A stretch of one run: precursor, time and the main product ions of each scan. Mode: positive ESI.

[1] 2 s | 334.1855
97.1081 [32.6]; 99.1165 [23.5]; 101.0534 [38.4]; 109.1381 [14.6]; 111.1507 [12.5]; 113.1052 [24.5]; 115.0824 [17.9]; 123.1224 [13.3]; 141.1366 [16.7]; 149.1346 [17.6]; 157.1242 [17.6]; 167.1500 [13.5]; 169.1268 [30.1]; 171.1347 [24.3]; 215.1816 [14.4]; 299.1419 [17.7]; 316.1797 [32.5]; 317.2421 [100.0]

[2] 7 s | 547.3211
323.2798 [11.7]; 343.2334 [15.3]; 351.3403 [14.1]; 357.2986 [13.5]; 417.2055 [59.5]; 427.2275 [23.0]; 449.0854 [33.8]; 459.3938 [29.6]; 487.1960 [26.6]; 489.3939 [32.0]; 501.3216 [16.3]; 503.2726 [17.4]; 511.5323 [15.7]; 512.3261 [28.2]; 528.6927 [49.0]; 529.4161 [91.1]; 530.3298 [100.0]; 538.8185 [15.0]

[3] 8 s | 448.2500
97.0690 [14.3]; 99.1207 [14.0]; 111.1262 [10.5]; 113.1001 [14.2]; 115.1339 [13.4]; 123.0362 [14.0]; 141.1218 [9.5]; 157.0448 [12.3]; 169.0918 [27.9]; 187.1607 [7.6]; 204.1878 [9.3]; 318.1754 [38.9]; 371.1454 [10.9]; 385.2851 [9.7]; 397.2684 [8.9]; 413.2268 [32.5]; 430.3417 [26.5]; 431.1911 [100.0]

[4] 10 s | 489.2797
283.1425 [8.9]; 357.2628 [12.7]; 359.2819 [16.2]; 369.1455 [13.6]; 391.0373 [19.4]; 401.1101 [10.0]; 415.2975 [14.6]; 426.2863 [10.6]; 429.1811 [23.6]; 431.3499 [11.7]; 443.2641 [11.3]; 445.2202 [9.7]; 453.3092 [15.6]; 454.3014 [22.3]; 471.1573 [100.0]; 472.3061 [62.3]; 478.0247 [14.4]; 480.8100 [50.4]

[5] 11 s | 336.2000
99.0677 [9.0]; 111.1271 [11.6]; 115.1434 [20.0]; 131.0212 [8.8]; 164.1456 [9.3]; 221.2737 [9.0]; 222.2296 [17.0]; 248.2814 [14.8]; 273.1405 [7.5]; 276.2545 [25.9]; 278.2590 [10.7]; 285.0952 [13.9]; 290.2056 [12.6]; 294.3068 [7.8]; 300.2360 [10.6]; 301.2274 [20.9]; 318.2340 [100.0]; 319.2087 [78.3]

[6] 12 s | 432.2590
113.0350 [6.8]; 123.1245 [5.0]; 313.1708 [9.0]; 321.0761 [11.1]; 322.9376 [7.0]; 329.2672 [4.9]; 333.0862 [6.0]; 335.1868 [7.4]; 345.1710 [11.7]; 356.2704 [4.8]; 373.2733 [12.3]; 375.1314 [7.7]; 387.3424 [9.2]; 389.3737 [5.2]; 397.2793 [9.1]; 398.2993 [18.5]; 415.2249 [66.8]; 416.2527 [100.0]

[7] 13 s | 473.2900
123.0840 [11.1]; 195.0291 [11.1]; 255.1154 [16.2]; 267.1508 [12.0]; 283.2137 [11.3]; 327.2313 [12.1]; 343.2158 [20.9]; 353.1213 [20.0]; 375.1423 [21.9]; 385.2098 [21.2]; 399.2030 [15.4]; 413.2265 [13.1]; 415.3083 [11.7]; 427.4012 [13.8]; 437.1907 [14.8]; 438.3228 [18.7]; 455.1216 [100.0]; 456.3157 [74.2]

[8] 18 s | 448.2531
99.0693 [14.6]; 109.0662 [11.6]; 113.0975 [14.4]; 115.0516 [14.2]; 123.0930 [19.1]; 137.0307 [9.5]; 141.1800 [9.9]; 157.0352 [14.8]; 169.1579 [29.4]; 204.1028 [11.6]; 318.2145 [32.4]; 371.2094 [19.0]; 381.3209 [10.4]; 385.2876 [12.5]; 413.2428 [37.6]; 429.4131 [7.5]; 430.3248 [27.5]; 431.2440 [100.0]

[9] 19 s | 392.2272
97.0637 [23.9]; 99.0044 [29.5]; 101.0742 [12.4]; 111.1127 [11.4]; 113.0445 [27.2]; 115.1531 [15.3]; 123.0859 [12.4]; 125.0807 [16.1]; 127.0259 [9.6]; 141.0651 [9.4]; 149.0483 [11.0]; 157.1034 [32.1]; 329.2510 [11.0]; 332.3228 [17.0]; 341.3241 [11.7]; 357.1357 [43.1]; 374.3252 [56.0]; 375.1810 [100.0]

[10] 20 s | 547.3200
357.2216 [11.6]; 401.3560 [9.6]; 415.3594 [16.7]; 417.2784 [45.1]; 427.2552 [11.0]; 449.2541 [34.8]; 459.3110 [15.5]; 470.3237 [10.6]; 473.3784 [12.4]; 487.3420 [19.1]; 489.4279 [24.7]; 501.4479 [10.5]; 502.9543 [11.4]; 503.5592 [10.3]; 512.4158 [21.3]; 528.8306 [49.2]; 529.4822 [100.0]; 530.4500 [65.0]

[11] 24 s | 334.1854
101.0374 [25.0]; 109.1278 [17.3]; 111.1465 [12.9]; 113.0852 [15.6]; 115.1378 [22.5]; 123.1185 [10.2]; 131.1354 [8.9]; 139.1120 [8.2]; 149.1635 [14.9]; 157.1549 [24.1]; 167.1521 [18.1]; 169.0810 [30.9]; 171.1540 [28.8]; 204.0595 [16.1]; 215.2302 [11.6]; 299.0611 [24.6]; 316.2759 [34.2]; 317.1924 [100.0]

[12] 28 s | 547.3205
300.9447 [12.5]; 361.2171 [12.7]; 373.3271 [13.2]; 415.4236 [12.2]; 417.3494 [57.2]; 427.1949 [18.6]; 449.0965 [32.7]; 459.3961 [20.7]; 470.4000 [13.8]; 471.3319 [17.7]; 473.3252 [16.7]; 487.2590 [42.3]; 489.3247 [32.5]; 503.3726 [20.3]; 512.2672 [51.3]; 528.7495 [81.2]; 529.4451 [100.0]; 530.3751 [89.4]

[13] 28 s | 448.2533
97.0808 [14.8]; 99.0977 [19.9]; 109.0961 [11.4]; 111.0408 [10.1]; 113.0481 [13.0]; 115.1073 [17.2]; 123.0989 [16.5]; 141.0352 [14.1]; 157.0375 [15.2]; 169.0561 [31.1]; 204.1460 [11.2]; 318.1927 [35.4]; 371.2595 [17.5]; 403.2514 [7.9]; 413.2204 [42.1]; 429.6833 [8.9]; 430.4480 [29.8]; 431.2419 [100.0]

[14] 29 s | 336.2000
101.1299 [9.5]; 115.0951 [7.4]; 123.1071 [10.2]; 131.1336 [8.8]; 137.1330 [5.3]; 157.1221 [5.6]; 164.1784 [8.7]; 222.2261 [7.7]; 248.1256 [8.0]; 276.1277 [16.0]; 278.2450 [8.3]; 280.2058 [5.1]; 290.1978 [11.1]; 292.3494 [6.6]; 300.2018 [13.1]; 301.1750 [9.4]; 318.1868 [100.0]; 319.1583 [60.9]

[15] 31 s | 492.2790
111.0060 [13.5]; 113.0942 [9.9]; 115.1352 [8.8]; 123.0801 [13.1]; 137.0680 [10.0]; 157.0930 [14.6]; 248.0997 [7.3]; 287.1772 [7.6]; 362.1770 [29.2]; 415.2933 [17.4]; 417.1971 [8.2]; 429.3413 [10.8]; 432.2964 [24.0]; 457.2085 [32.1]; 473.4951 [13.7]; 474.3448 [100.0]; 475.1978 [72.1]; 477.0595 [7.2]

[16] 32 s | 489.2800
255.1190 [18.7]; 269.3237 [10.2]; 359.3135 [16.4]; 369.2207 [16.0]; 385.2131 [9.8]; 391.0455 [14.8]; 401.2748 [12.8]; 412.2568 [12.3]; 426.2532 [9.8]; 429.3154 [24.0]; 431.3160 [16.1]; 444.4613 [11.3]; 453.3173 [10.5]; 454.3457 [28.8]; 471.3354 [100.0]; 472.2757 [69.6]; 480.8158 [72.6]; 489.2748 [96.6]

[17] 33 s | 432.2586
113.1305 [6.3]; 124.0606 [5.7]; 313.1437 [10.7]; 319.0375 [8.4]; 321.0290 [11.9]; 335.0441 [7.0]; 345.3357 [10.4]; 371.2474 [5.2]; 373.2483 [14.6]; 375.3835 [6.3]; 382.3542 [4.9]; 387.3216 [13.0]; 388.2888 [5.3]; 389.4661 [9.5]; 397.3600 [10.2]; 398.3557 [11.9]; 415.2937 [58.6]; 416.3007 [100.0]

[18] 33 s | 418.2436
127.1381 [6.4]; 213.1452 [6.8]; 233.1857 [5.6]; 275.1932 [6.7]; 299.1491 [5.8]; 321.1696 [8.8]; 331.2859 [10.3]; 345.2806 [6.0]; 357.2937 [5.3]; 359.1454 [17.1]; 361.1834 [12.4]; 363.2640 [5.2]; 373.2250 [12.5]; 375.1979 [12.6]; 383.1678 [9.6]; 384.2829 [13.1]; 401.1833 [100.0]; 402.1931 [58.3]

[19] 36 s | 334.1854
97.0776 [33.5]; 99.1283 [24.2]; 115.0941 [16.3]; 123.1605 [11.5]; 125.1418 [11.2]; 139.1058 [13.2]; 141.1805 [11.6]; 149.0947 [24.5]; 155.1301 [12.0]; 157.1210 [20.8]; 167.1058 [25.3]; 169.1755 [36.3]; 171.1698 [34.2]; 257.1976 [12.6]; 298.3428 [13.1]; 299.2469 [19.5]; 316.3027 [70.4]; 317.1745 [100.0]

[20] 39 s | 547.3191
245.2004 [12.0]; 289.2141 [9.7]; 401.3026 [9.4]; 415.2770 [12.3]; 417.2704 [59.6]; 427.3006 [18.7]; 433.3042 [9.4]; 449.1659 [18.7]; 459.2931 [22.9]; 471.3091 [14.9]; 487.3047 [22.8]; 489.3550 [25.2]; 511.3523 [12.4]; 512.3555 [29.4]; 528.5788 [32.9]; 529.3824 [100.0]; 530.3842 [66.7]; 538.7766 [11.1]

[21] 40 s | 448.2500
97.0985 [15.9]; 99.0488 [15.7]; 109.0433 [12.6]; 113.0503 [15.9]; 115.0364 [17.1]; 123.1110 [15.8]; 141.1844 [11.4]; 157.0974 [17.6]; 169.0653 [34.2]; 204.1844 [10.2]; 301.1292 [9.3]; 318.1847 [41.8]; 371.1345 [21.5]; 385.1409 [13.9]; 403.0497 [10.9]; 413.2265 [33.1]; 430.4262 [33.4]; 431.2495 [100.0]

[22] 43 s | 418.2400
97.0991 [8.3]; 99.1285 [10.7]; 111.0383 [7.3]; 113.1164 [7.6]; 123.1315 [9.9]; 157.0463 [11.8]; 169.1643 [5.9]; 181.1022 [4.2]; 288.2598 [5.7]; 327.0482 [4.7]; 341.2372 [13.0]; 355.2820 [7.8]; 358.2538 [6.5]; 373.2609 [10.1]; 383.1348 [26.7]; 399.6726 [6.2]; 400.4174 [19.3]; 401.2265 [100.0]

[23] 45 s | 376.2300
97.0613 [12.6]; 99.0629 [36.2]; 101.1123 [4.5]; 111.0975 [6.1]; 113.1054 [9.9]; 115.1292 [4.8]; 127.0902 [4.9]; 141.0789 [7.4]; 155.1954 [4.8]; 157.0147 [55.5]; 169.0816 [7.6]; 171.0950 [4.4]; 299.1469 [8.4]; 325.3294 [4.0]; 331.2746 [4.5]; 341.2208 [38.4]; 358.3242 [24.7]; 359.1880 [100.0]

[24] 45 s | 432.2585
127.0555 [5.3]; 302.2419 [5.6]; 303.2304 [9.7]; 313.1392 [9.0]; 320.8779 [9.7]; 323.0174 [5.2]; 329.1583 [5.0]; 335.1622 [4.8]; 345.3221 [7.4]; 356.2230 [5.3]; 373.1546 [8.2]; 375.2634 [9.7]; 387.3642 [8.7]; 389.1461 [6.8]; 397.3809 [10.1]; 398.2125 [12.8]; 415.2093 [61.8]; 416.2774 [100.0]

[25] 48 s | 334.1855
97.0583 [44.7]; 99.1346 [16.1]; 101.0634 [39.7]; 113.1249 [31.8]; 115.1033 [28.6]; 123.1245 [20.3]; 131.0919 [14.0]; 149.1333 [14.3]; 157.1122 [17.1]; 167.1327 [29.4]; 169.1370 [32.3]; 171.1280 [20.1]; 204.2246 [10.4]; 215.1964 [10.4]; 274.2388 [9.2]; 299.2100 [15.8]; 316.1833 [53.0]; 317.1417 [100.0]

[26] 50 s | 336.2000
97.0637 [62.8]; 101.0596 [95.2]; 123.0796 [41.8]; 131.0694 [49.9]; 205.9925 [29.4]; 318.1681 [53.2]; 318.2067 [100.0]

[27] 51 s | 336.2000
101.0752 [14.0]; 115.1008 [13.4]; 123.0678 [5.7]; 137.0937 [8.0]; 141.1852 [10.2]; 159.1935 [7.8]; 164.1555 [8.5]; 166.1866 [5.8]; 222.2789 [10.0]; 248.2322 [6.0]; 276.2600 [11.3]; 277.3130 [6.2]; 278.2608 [11.8]; 290.2188 [7.9]; 300.2468 [12.1]; 301.2129 [16.7]; 318.1993 [100.0]; 319.1244 [46.9]

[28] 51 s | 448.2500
99.0627 [16.1]; 109.0836 [14.8]; 113.1399 [15.0]; 115.0761 [21.0]; 123.0680 [17.6]; 125.0931 [9.1]; 141.1235 [12.9]; 157.0307 [17.0]; 169.0432 [32.3]; 187.1263 [9.6]; 229.0818 [9.4]; 318.2258 [39.0]; 371.2672 [13.2]; 385.1246 [12.1]; 413.2527 [33.1]; 429.4015 [9.6]; 430.4182 [28.8]; 431.2398 [100.0]

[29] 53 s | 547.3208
283.2671 [10.7]; 357.3419 [12.2]; 359.2968 [11.8]; 374.3047 [12.0]; 417.3456 [51.8]; 427.2849 [16.4]; 443.0936 [11.6]; 449.1227 [33.4]; 459.2968 [12.1]; 471.3361 [19.5]; 473.3121 [12.9]; 487.1904 [41.0]; 489.3787 [24.3]; 503.2966 [18.0]; 512.3401 [33.3]; 528.6614 [50.6]; 529.4067 [100.0]; 530.2689 [84.5]

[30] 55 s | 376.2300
97.0429 [11.8]; 99.0144 [40.6]; 101.0761 [5.5]; 111.0351 [5.9]; 113.1124 [7.8]; 115.0542 [7.5]; 123.0453 [9.4]; 125.0630 [5.1]; 157.0648 [47.7]; 169.1681 [8.0]; 171.1343 [5.9]; 246.2223 [5.7]; 299.2398 [7.5]; 313.1948 [5.0]; 331.2782 [8.8]; 341.1965 [37.0]; 358.3817 [29.8]; 359.1870 [100.0]

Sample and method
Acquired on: LTQ Velos ETD
Run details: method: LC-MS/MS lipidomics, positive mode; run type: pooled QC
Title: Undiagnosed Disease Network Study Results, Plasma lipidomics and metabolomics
